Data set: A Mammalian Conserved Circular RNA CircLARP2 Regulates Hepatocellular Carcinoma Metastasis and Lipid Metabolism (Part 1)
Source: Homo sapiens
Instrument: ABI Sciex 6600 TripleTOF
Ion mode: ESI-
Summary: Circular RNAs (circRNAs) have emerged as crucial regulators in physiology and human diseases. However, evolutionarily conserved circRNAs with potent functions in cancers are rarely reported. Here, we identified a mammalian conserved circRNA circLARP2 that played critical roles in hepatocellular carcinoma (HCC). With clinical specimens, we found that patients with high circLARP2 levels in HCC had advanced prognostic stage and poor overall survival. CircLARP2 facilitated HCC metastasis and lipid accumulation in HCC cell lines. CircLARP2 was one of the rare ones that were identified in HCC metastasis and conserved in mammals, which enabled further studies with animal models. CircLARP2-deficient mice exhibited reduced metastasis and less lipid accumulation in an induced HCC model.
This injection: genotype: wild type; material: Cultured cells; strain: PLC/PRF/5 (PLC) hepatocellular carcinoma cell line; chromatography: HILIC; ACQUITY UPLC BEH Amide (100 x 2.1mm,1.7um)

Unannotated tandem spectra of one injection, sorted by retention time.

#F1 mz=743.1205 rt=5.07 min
m/z 114.056,5|141.015,37|196.056,98|223.021,18|251.099,23|278.060,60|305.017,31|328.982,8|333.098,21|360.060,100|387.020,16|410.979,34|415.105,81|442.065,35|492.985,7|497.108,58|579.103,9.

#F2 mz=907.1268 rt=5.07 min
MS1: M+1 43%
m/z 141.015,15|196.060,62|223.019,14|251.097,8|278.062,30|305.020,48|333.093,8|360.068,100|387.026,33|410.979,7|415.100,59|416.105,5|442.068,88|443.076,5|469.026,17|497.096,66|498.099,5|524.062,82|525.073,5|551.038,8|579.110,94|606.066,33|633.026,5|661.118,78|688.080,17|743.122,37|825.095,5|825.148,5.

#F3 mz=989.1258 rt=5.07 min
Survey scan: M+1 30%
m/z 141.014,10|196.060,16|223.021,11|278.067,10|305.020,35|360.068,37|361.058,6|387.029,44|415.100,17|442.062,88|443.079,8|469.023,21|497.096,40|524.062,56|525.073,6|551.028,20|552.031,6|579.117,61|580.115,6|606.076,63|633.012,12|634.020,6|661.115,100|662.091,6|662.116,8|688.087,38|689.057,8|715.020,10|743.106,79|744.099,10|770.063,17|771.074,8|797.032,6|825.111,66|826.149,8|907.141,8.

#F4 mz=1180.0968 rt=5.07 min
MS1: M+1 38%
m/z 469.026,9|524.066,9|551.048,8|606.073,8|633.022,22|688.065,27|715.028,21|770.075,38|797.029,21|852.084,100|879.024,4|934.072,41|961.027,4|1016.091,54|1017.081,5|1098.080,15.

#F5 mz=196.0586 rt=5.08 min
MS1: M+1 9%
m/z 59.018,6|114.056,100.

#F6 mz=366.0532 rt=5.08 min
m/z 114.056,100|202.049,38.

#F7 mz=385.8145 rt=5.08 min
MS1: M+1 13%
m/z 59.014,74|141.017,100.

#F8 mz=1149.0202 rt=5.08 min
m/z 387.023,5|469.023,6|551.028,8|574.989,5|633.040,12|656.992,8|715.020,6|715.047,6|738.983,26|821.000,75|822.019,5|902.986,100|903.991,5|984.993,100|985.999,9|1067.004,36|1149.028,6.

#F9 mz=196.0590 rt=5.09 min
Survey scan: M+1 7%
m/z 59.013,5|114.056,100.

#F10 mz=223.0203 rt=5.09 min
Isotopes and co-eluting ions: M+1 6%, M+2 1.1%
m/z 59.017,100.

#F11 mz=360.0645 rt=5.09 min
m/z 59.014,21|114.055,100|141.017,8|196.060,16.

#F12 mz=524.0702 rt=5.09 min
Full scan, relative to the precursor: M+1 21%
m/z 59.012,4|114.055,19|141.017,36|196.058,100|278.060,7.

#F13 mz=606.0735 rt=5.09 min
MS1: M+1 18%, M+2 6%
m/z 114.053,5|141.017,41|196.058,100|223.017,12|278.060,18|305.017,9|360.061,18.

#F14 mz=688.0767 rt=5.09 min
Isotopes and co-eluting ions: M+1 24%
m/z 114.055,4|141.016,88|196.056,84|223.019,44|278.060,39|305.020,100|360.061,93|387.021,21|442.065,33.

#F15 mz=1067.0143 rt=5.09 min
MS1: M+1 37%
m/z 141.016,7|223.017,14|305.020,33|387.023,44|469.021,99|551.035,71|574.986,9|633.030,72|656.999,27|715.047,30|738.995,87|797.025,6|820.988,99|903.003,100|984.994,21.

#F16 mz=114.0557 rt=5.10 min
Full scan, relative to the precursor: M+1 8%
m/z 45.003,25|59.012,25|68.053,50|114.058,100.

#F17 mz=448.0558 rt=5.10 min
m/z 59.018,5|114.062,5|141.014,5|201.020,5|202.025,7|202.049,100|203.049,5|284.048,44.

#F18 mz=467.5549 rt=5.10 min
m/z 59.011,25|124.005,50|141.017,75|202.021,50|202.047,100|284.048,75.

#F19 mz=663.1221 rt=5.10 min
m/z 114.049,33|141.010,67|171.025,100|196.056,67|197.065,67|198.074,100|223.015,33|253.031,67|253.120,67|253.143,33|278.041,33|278.065,33|280.088,67|305.022,67|335.035,67|335.117,67|335.133,33|336.013,33|360.053,33|362.060,33|417.092,33|417.124,33|499.116,33|521.095,33.

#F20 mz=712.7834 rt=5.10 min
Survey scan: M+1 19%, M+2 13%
m/z 171.023,33|198.072,33|328.995,67|329.990,33|361.064,33|384.011,33|385.025,100|466.022,67|466.945,67|467.036,100|548.015,33|548.959,67.

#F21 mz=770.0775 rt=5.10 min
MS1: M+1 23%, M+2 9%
m/z 141.019,28|196.060,27|223.019,22|278.058,32|305.022,55|360.061,86|361.064,4|387.023,48|442.062,100|469.024,9|524.069,31|606.066,8.

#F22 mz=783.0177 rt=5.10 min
m/z 114.059,5|141.014,31|196.060,42|223.019,39|278.060,36|291.008,8|291.017,6|305.025,70|360.058,100|361.064,5|373.005,18|387.029,53|396.023,8|442.056,99|443.059,5|455.016,6|469.021,15|469.054,5|478.010,8|478.044,5|524.069,28|560.030,5|606.059,5|688.055,5.

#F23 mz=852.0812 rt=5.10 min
m/z 141.017,17|196.056,17|223.019,11|278.058,9|305.020,62|360.063,63|387.023,63|442.059,97|443.064,4|469.024,33|524.066,100|551.029,8|606.063,38|688.069,12.

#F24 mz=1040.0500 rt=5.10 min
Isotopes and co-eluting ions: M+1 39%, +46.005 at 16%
m/z 141.014,6|223.023,4|305.020,49|387.026,54|469.018,97|470.019,7|551.025,100|552.025,7|630.021,4|633.026,98|634.038,8|712.045,7|715.029,31|716.032,6|794.037,16|797.033,11|876.041,23|958.024,10.

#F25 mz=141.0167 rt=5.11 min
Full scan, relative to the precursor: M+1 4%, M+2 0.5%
m/z 59.018,100.

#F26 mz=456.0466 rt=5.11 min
m/z 59.014,28|128.034,29|141.019,100|210.040,27|232.022,4.

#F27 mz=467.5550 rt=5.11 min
m/z 128.034,76|141.019,12|210.038,100|210.998,6|232.014,15|314.013,6.

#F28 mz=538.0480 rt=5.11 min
m/z 128.034,48|141.019,9|210.036,100|210.998,7|232.020,20|292.037,5|314.021,18.

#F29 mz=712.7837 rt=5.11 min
m/z 127.996,5|128.035,49|141.017,7|210.038,100|210.998,5|232.025,16|292.052,5|314.018,28|314.033,10.

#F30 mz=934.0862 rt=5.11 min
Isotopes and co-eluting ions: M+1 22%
m/z 141.017,9|196.057,6|223.015,5|278.063,8|305.020,27|360.064,24|387.029,45|442.066,99|469.027,43|524.063,73|551.033,26|606.070,100|633.031,12|688.078,50|770.081,24.

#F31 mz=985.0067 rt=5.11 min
m/z 305.020,4|387.029,6|410.985,10|442.063,9|492.986,11|524.067,7|574.990,28|606.077,9|656.990,70|658.002,4|688.067,6|739.000,100|740.012,9|820.997,73|903.000,18.

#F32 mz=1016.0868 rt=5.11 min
m/z 305.025,12|360.053,5|387.024,29|442.069,18|469.027,24|524.067,43|551.026,23|606.074,49|633.034,22|656.990,5|688.070,100|689.066,5|715.026,11|738.981,6|770.077,57|821.001,5|852.070,25.

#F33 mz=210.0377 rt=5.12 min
m/z 128.037,100.

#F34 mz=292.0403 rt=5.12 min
m/z 128.035,100.

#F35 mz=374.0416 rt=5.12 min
m/z 128.035,100|210.038,9.

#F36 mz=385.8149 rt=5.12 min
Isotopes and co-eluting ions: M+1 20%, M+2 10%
m/z 59.014,83|128.037,68|141.019,100|210.038,10.

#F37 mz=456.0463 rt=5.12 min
m/z 128.035,100|141.022,6|210.038,94|232.022,18|314.023,5.

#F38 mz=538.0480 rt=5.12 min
m/z 128.035,43|141.016,6|210.036,100|232.018,14|292.042,4|314.026,19.

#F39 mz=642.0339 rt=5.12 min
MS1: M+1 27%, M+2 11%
m/z 128.034,18|210.040,52|232.022,31|292.042,5|314.021,100|396.021,28|478.023,7.

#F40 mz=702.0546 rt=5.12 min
m/z 128.038,10|141.016,7|210.038,100|223.019,5|232.020,10|292.037,39|305.025,7|314.018,87|374.040,44|387.021,5|396.024,97|456.045,24|478.029,70|560.018,13.
